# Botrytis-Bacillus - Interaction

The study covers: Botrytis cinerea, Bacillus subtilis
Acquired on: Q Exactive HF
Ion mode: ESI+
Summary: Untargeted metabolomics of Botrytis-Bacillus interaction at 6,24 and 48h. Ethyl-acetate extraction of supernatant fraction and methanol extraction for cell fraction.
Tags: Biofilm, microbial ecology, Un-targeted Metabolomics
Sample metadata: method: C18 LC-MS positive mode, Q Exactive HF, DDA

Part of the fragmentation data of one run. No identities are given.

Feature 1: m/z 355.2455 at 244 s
peaks = [(355.2454, 100), (91.0575, 16), (74.0968, 16), (169.0755, 14), (285.0098, 9), (309.1234, 8), (73.0470, 6), (84.9858, 6), (113.0597, 6), (63.9496, 5), (70.0655, 5)]

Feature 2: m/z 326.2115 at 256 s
peaks = [(227.0814, 100), (326.2114, 80), (228.1384, 78), (256.1329, 63), (255.0763, 60), (132.0813, 10), (91.0549, 10), (210.1282, 8), (181.0754, 7), (94.1291, 4)]

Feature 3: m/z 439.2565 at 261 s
peaks = [(439.2557, 100), (380.2190, 64), (347.1937, 58), (288.1570, 23), (280.1420, 7), (330.1692, 7), (176.8546, 6), (397.7553, 6), (185.9938, 5), (65.0921, 5)]

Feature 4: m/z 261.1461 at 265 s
peaks = [(261.1471, 100), (220.1122, 20), (220.0849, 16), (136.0754, 11), (176.7934, 6), (70.0654, 5), (159.1013, 5), (102.1366, 5), (56.9113, 5)]

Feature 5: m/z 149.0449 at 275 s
peaks = [(121.0286, 100), (65.0392, 31), (121.0396, 25), (91.0580, 16), (93.0331, 13), (111.0445, 11), (149.0452, 9), (73.0474, 5), (75.0267, 4), (93.0704, 4), (98.0367, 3), (81.0705, 2)]

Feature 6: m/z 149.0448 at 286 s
peaks = [(91.0580, 100), (121.0292, 54), (149.0443, 45), (73.0475, 44), (93.0368, 38), (65.0390, 21), (75.0269, 21), (121.0380, 13), (89.8649, 8)]

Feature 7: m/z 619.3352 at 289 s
peaks = [(219.2292, 100), (396.2144, 79), (380.2184, 62), (219.2560, 59), (314.1726, 54), (575.3433, 51), (328.1556, 33), (303.3273, 32), (288.1554, 22), (259.1583, 22), (50.0770, 19), (521.1395, 19), (157.9721, 17), (70.0653, 16)]

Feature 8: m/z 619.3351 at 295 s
peaks = [(619.3341, 100), (380.2200, 73), (575.3450, 37), (288.1569, 28), (396.2155, 27), (483.2809, 26), (527.2712, 17), (314.1720, 16), (378.2412, 16), (330.1687, 13), (422.2295, 9), (328.1513, 9), (557.3346, 7), (465.2725, 6), (439.2526, 5), (438.2236, 5), (304.1514, 4), (479.2833, 4), (303.3205, 3), (347.1952, 3), (204.0990, 3), (265.1200, 3)]

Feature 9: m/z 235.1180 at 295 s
peaks = [(171.0139, 100), (197.0660, 89), (169.0347, 87), (225.0972, 82), (199.0452, 49), (155.0190, 48), (227.0766, 32), (183.0504, 29), (156.9984, 15), (151.0243, 11), (172.9934, 10), (153.0034, 10), (179.0554, 9), (207.0864, 7), (185.0298, 7), (181.0346, 5), (211.0816, 5), (137.0085, 3), (209.0660, 2), (165.0397, 2)]

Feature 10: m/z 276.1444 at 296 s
peaks = [(225.0972, 100), (253.1286, 96), (197.0658, 54), (171.0143, 52), (169.0349, 47), (199.0451, 43), (227.0767, 29), (155.0191, 28), (183.0503, 21), (105.0704, 6), (151.0247, 5), (179.0556, 5), (207.0875, 5), (145.1018, 5), (156.9977, 4), (172.9916, 4), (211.0823, 4), (185.0307, 3), (102.1182, 3)]

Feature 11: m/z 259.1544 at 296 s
peaks = [(171.0140, 100), (169.0347, 58), (199.0453, 42), (155.0190, 42), (197.0662, 32), (227.0765, 30), (225.0972, 29), (156.9984, 27), (172.9932, 21), (183.0503, 20), (253.1288, 13), (181.0347, 13), (219.1673, 11), (179.0556, 10), (165.0401, 10), (153.0034, 10), (151.0241, 8), (207.0863, 6), (211.0817, 6), (185.0295, 5), (137.0085, 4), (235.1177, 3)]

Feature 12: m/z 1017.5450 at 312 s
peaks = [(437.1932, 100), (603.3400, 42), (380.2201, 20), (511.2763, 9), (303.3332, 9), (204.1003, 4), (535.1584, 3), (603.2567, 3), (334.7369, 3), (223.8056, 3), (172.1116, 3), (169.8765, 3), (321.3453, 3)]

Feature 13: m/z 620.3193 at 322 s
peaks = [(378.2396, 100), (286.1785, 35), (620.3160, 24), (380.2174, 17), (440.2392, 12), (528.2544, 11), (396.2520, 11), (304.1879, 10), (330.1702, 10), (63.0754, 7), (316.3458, 7), (192.8354, 7), (459.1794, 6), (298.1767, 6), (610.0851, 6), (166.8426, 6)]

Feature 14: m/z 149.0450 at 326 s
peaks = [(91.0580, 100), (121.0288, 65), (149.0441, 52), (73.0472, 32), (93.0370, 31), (75.0267, 22), (65.0393, 13)]

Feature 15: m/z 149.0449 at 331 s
peaks = [(91.0579, 100), (121.0288, 79), (93.0369, 49), (149.0451, 48), (73.0473, 36), (65.0393, 27), (75.0271, 22), (121.0379, 15)]

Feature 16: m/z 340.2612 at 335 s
peaks = [(74.0970, 100), (98.9845, 44), (57.0706, 12), (303.3207, 5), (246.0819, 4)]

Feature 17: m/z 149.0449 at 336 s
peaks = [(121.0286, 100), (91.0579, 95), (93.0370, 61), (149.0451, 49), (73.0474, 43), (75.0267, 34), (65.0392, 28), (121.0388, 23), (140.9485, 14), (92.8646, 14), (93.0550, 14), (73.0090, 13), (78.9432, 13), (62.9204, 12)]

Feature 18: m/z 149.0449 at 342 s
peaks = [(91.0580, 100), (121.0286, 87), (149.0441, 71), (73.0473, 52), (93.0369, 39), (65.0392, 28), (75.0268, 26), (121.0390, 24), (54.0382, 15), (117.0379, 14), (122.0486, 14), (92.8858, 14), (63.9647, 12)]

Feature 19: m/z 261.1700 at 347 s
peaks = [(197.0660, 100), (169.0347, 99), (225.0972, 86), (171.0139, 72), (251.1492, 57), (223.1180, 49), (199.0452, 47), (253.1284, 32), (195.0867, 31), (227.0766, 26), (155.0190, 24), (209.1024, 22), (183.0504, 20), (237.1337, 18), (167.0555, 18), (151.0241, 17), (181.0711, 14), (179.0554, 11), (153.0034, 9), (207.0868, 9), (156.9984, 7), (211.0816, 5)]

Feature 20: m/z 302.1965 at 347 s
peaks = [(279.1805, 100), (225.0973, 58), (251.1493, 55), (197.0660, 49), (253.1284, 37), (169.0348, 33), (223.1178, 30), (199.0454, 24), (171.0137, 21), (237.1335, 20), (227.0769, 17), (209.1024, 17), (195.0865, 15), (183.0507, 10), (155.0191, 8), (261.1693, 7), (207.0867, 6), (235.1182, 6), (151.0240, 6), (181.0710, 6), (233.1388, 5), (179.0551, 5)]

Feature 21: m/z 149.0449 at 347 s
peaks = [(91.0579, 100), (121.0287, 74), (93.0370, 48), (73.0473, 47), (149.0452, 43), (75.0269, 40), (65.0392, 31), (121.0378, 15)]

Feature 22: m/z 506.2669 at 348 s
peaks = [(74.0970, 100), (119.0857, 14), (57.0706, 10), (218.8727, 6)]

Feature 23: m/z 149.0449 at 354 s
peaks = [(121.0285, 100), (121.0397, 29), (65.0392, 28), (91.0581, 26), (149.0452, 16), (111.0443, 9), (93.0375, 9), (73.0473, 8), (75.0265, 6), (107.0852, 5), (65.0424, 5)]

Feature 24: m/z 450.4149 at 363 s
peaks = [(74.0970, 100), (303.3387, 11), (57.0705, 10), (85.9502, 4), (98.0066, 4)]

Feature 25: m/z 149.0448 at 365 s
peaks = [(121.0293, 100), (91.0576, 80), (149.0443, 46), (93.0374, 37), (121.0380, 28), (75.0265, 26), (73.0470, 25), (65.0390, 24), (134.8200, 20)]

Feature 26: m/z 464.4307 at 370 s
peaks = [(74.0969, 100), (343.3994, 8), (57.0705, 8), (244.8629, 6), (233.0500, 6), (211.1288, 6), (57.9577, 6), (359.0761, 6), (345.8535, 6), (100.9083, 6)]

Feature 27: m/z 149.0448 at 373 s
peaks = [(91.0579, 100), (121.0289, 93), (63.8947, 54), (138.0407, 53), (65.0392, 47), (114.9798, 45)]

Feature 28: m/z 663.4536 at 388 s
peaks = [(495.2650, 100), (439.2034, 76), (383.1410, 51), (327.0771, 40), (551.3277, 38), (57.0706, 26), (607.3898, 10), (303.3400, 8), (495.1815, 5), (551.2460, 5), (251.0470, 4), (203.9439, 4), (442.9241, 4)]

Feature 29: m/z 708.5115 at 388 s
peaks = [(495.2658, 100), (551.3289, 62), (439.2024, 60), (383.1412, 39), (607.3903, 29), (57.0705, 16), (327.0793, 15), (137.1583, 7), (353.8883, 7), (456.2771, 7), (329.8957, 6), (648.5828, 6), (230.9628, 6), (413.0255, 6)]

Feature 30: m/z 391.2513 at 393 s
peaks = [(313.0952, 100), (297.1004, 83), (391.2516, 82), (323.1526, 73), (339.1473, 73), (281.1056, 71), (285.0640, 56), (269.0692, 53), (253.0741, 53), (255.0534, 49), (227.0223, 41), (243.0174, 36), (257.0327, 34), (239.0588, 29), (241.0379, 27), (225.0430, 26), (229.0014, 24), (331.1067, 23), (214.9858, 22), (295.1216, 22), (365.1988, 21), (311.1152, 18)]

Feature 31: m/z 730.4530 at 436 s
peaks = [(74.0971, 100), (119.0858, 88), (57.0706, 16), (607.5892, 7), (60.0116, 7), (439.4685, 7), (441.8936, 6)]

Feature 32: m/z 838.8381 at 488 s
peaks = [(226.9515, 100), (158.9641, 50), (90.9771, 41), (362.9259, 17), (430.9140, 7), (294.9402, 4), (303.3155, 3)]

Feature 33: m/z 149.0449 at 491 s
peaks = [(91.0576, 100), (121.0284, 92), (93.0370, 65), (149.0447, 56), (73.0473, 46), (118.0967, 31), (121.0384, 30)]

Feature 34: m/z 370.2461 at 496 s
peaks = [(124.0872, 100), (303.3295, 4), (366.8044, 4), (323.0650, 3), (66.0541, 3)]

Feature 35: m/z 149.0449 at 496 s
peaks = [(91.0579, 100), (121.0286, 81), (73.0474, 61), (149.0450, 50), (93.0377, 42), (75.0267, 25), (116.9716, 21), (65.0393, 20), (82.0703, 16), (142.9784, 15), (113.9637, 15)]

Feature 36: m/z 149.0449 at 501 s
peaks = [(91.0578, 100), (121.0288, 71), (149.0447, 58), (73.0473, 41), (75.0267, 32), (65.0391, 29), (93.0375, 28), (113.9637, 24), (72.9378, 21), (131.9743, 20), (143.9259, 18), (111.8629, 14)]

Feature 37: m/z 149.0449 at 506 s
peaks = [(91.0580, 100), (121.0285, 56), (73.0473, 49), (149.0445, 46), (93.0365, 46), (75.0267, 32), (131.9744, 20), (65.0389, 15), (78.0022, 15), (113.9638, 14), (107.9061, 13), (92.1057, 12), (89.9088, 12)]

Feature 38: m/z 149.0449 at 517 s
peaks = [(91.0578, 100), (121.0291, 61), (93.0369, 46), (149.0450, 46), (73.0474, 36), (115.9699, 35), (75.0268, 31), (65.0393, 21), (138.9866, 20), (107.9057, 18), (121.0382, 17), (131.9742, 17), (125.9163, 16), (143.9269, 14), (111.9687, 14), (113.9640, 13), (55.0724, 11)]

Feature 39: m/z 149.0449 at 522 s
peaks = [(91.0579, 100), (93.0373, 60), (121.0284, 43), (149.0450, 42), (73.0473, 38), (75.0268, 32), (115.9702, 28), (107.9059, 27), (143.9268, 19), (65.0393, 19), (138.9863, 18), (116.9661, 14), (121.0392, 14), (79.9494, 13), (125.9165, 12), (139.1821, 11), (50.0117, 10)]

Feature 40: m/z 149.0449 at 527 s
peaks = [(91.0578, 100), (121.0287, 50), (149.0448, 47), (93.0369, 37), (115.9704, 29), (73.0475, 28), (75.0267, 27), (143.9272, 24), (65.0392, 22), (107.9063, 19), (138.9864, 17), (121.0389, 16), (86.8986, 9)]

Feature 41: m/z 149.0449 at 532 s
peaks = [(91.0579, 100), (121.0284, 67), (149.0450, 52), (93.0369, 41), (73.0473, 39), (75.0267, 32), (143.9283, 26), (115.9706, 20), (116.9666, 19), (65.0393, 15), (107.9063, 14), (138.9862, 13), (72.9381, 13), (51.0504, 12)]

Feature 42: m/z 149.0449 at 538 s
peaks = [(91.0579, 100), (149.0447, 61), (121.0286, 47), (93.0370, 46), (73.0474, 45), (75.0270, 27), (115.9703, 23), (79.9494, 15), (121.0394, 15), (133.0137, 14), (116.9661, 13), (138.9857, 13), (125.9167, 12), (143.9267, 11)]

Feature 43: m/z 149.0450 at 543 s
peaks = [(91.0579, 100), (149.0446, 57), (93.0375, 53), (121.0287, 46), (73.0473, 36), (115.9702, 31), (75.0268, 29), (107.9063, 16), (65.0393, 16), (138.9857, 15), (121.0386, 14), (133.0142, 14), (116.9666, 12), (62.9352, 11)]

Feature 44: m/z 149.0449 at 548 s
peaks = [(91.0581, 100), (149.0443, 66), (73.0475, 65), (93.0369, 51), (121.0286, 48), (115.9704, 28), (75.0268, 24), (65.0393, 20), (143.9275, 17), (107.9069, 15), (116.9663, 14), (51.0134, 12), (79.9271, 11), (121.0385, 10)]

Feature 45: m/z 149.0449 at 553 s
peaks = [(91.0578, 100), (93.0372, 48), (149.0448, 44), (73.0472, 37), (121.0283, 32), (115.9702, 27), (75.0266, 26), (65.0393, 19), (116.9656, 15), (143.9270, 13), (121.0391, 12), (123.8651, 9), (118.9792, 9), (107.9370, 8)]

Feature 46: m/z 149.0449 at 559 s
peaks = [(91.0579, 100), (93.0373, 44), (149.0447, 42), (73.0474, 32), (121.0285, 29), (115.9702, 21), (75.0266, 21), (116.9661, 12), (65.0392, 12), (121.0383, 9), (114.0741, 9), (107.9068, 8), (128.9392, 7), (51.9707, 6)]

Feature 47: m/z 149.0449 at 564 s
peaks = [(91.0580, 100), (149.0446, 55), (93.0373, 44), (121.0286, 40), (73.0474, 36), (75.0267, 25), (115.9702, 19), (138.9862, 14), (107.9062, 11), (65.0392, 10), (116.9665, 10), (55.9965, 8)]

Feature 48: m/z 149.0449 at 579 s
peaks = [(91.0579, 100), (93.0373, 64), (149.0447, 52), (73.0473, 49), (121.0287, 35), (75.0267, 26), (115.9702, 19), (107.9061, 11), (116.9666, 11), (121.0651, 11), (138.9866, 10), (81.0178, 8), (121.0387, 8)]

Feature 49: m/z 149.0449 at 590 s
peaks = [(91.0580, 100), (93.0373, 61), (149.0444, 54), (121.0286, 45), (73.0473, 38), (75.0268, 24), (115.9701, 15), (121.0650, 13), (116.9666, 13), (138.9863, 11), (65.0394, 11), (75.0223, 11)]

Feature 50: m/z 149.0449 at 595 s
peaks = [(91.0579, 100), (93.0373, 64), (149.0443, 42), (73.0474, 42), (121.0283, 32), (75.0269, 24), (65.0393, 18), (116.9664, 17), (115.9700, 15), (138.9870, 11), (79.9495, 11), (134.8214, 9)]

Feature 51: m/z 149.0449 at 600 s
peaks = [(91.0578, 100), (73.0474, 52), (149.0447, 50), (93.0374, 46), (121.0286, 40), (75.0267, 30), (138.9862, 16), (116.9661, 14), (115.9699, 12), (65.0393, 12), (121.0650, 10), (79.9492, 9), (121.0396, 9), (143.9763, 8), (117.8750, 7)]
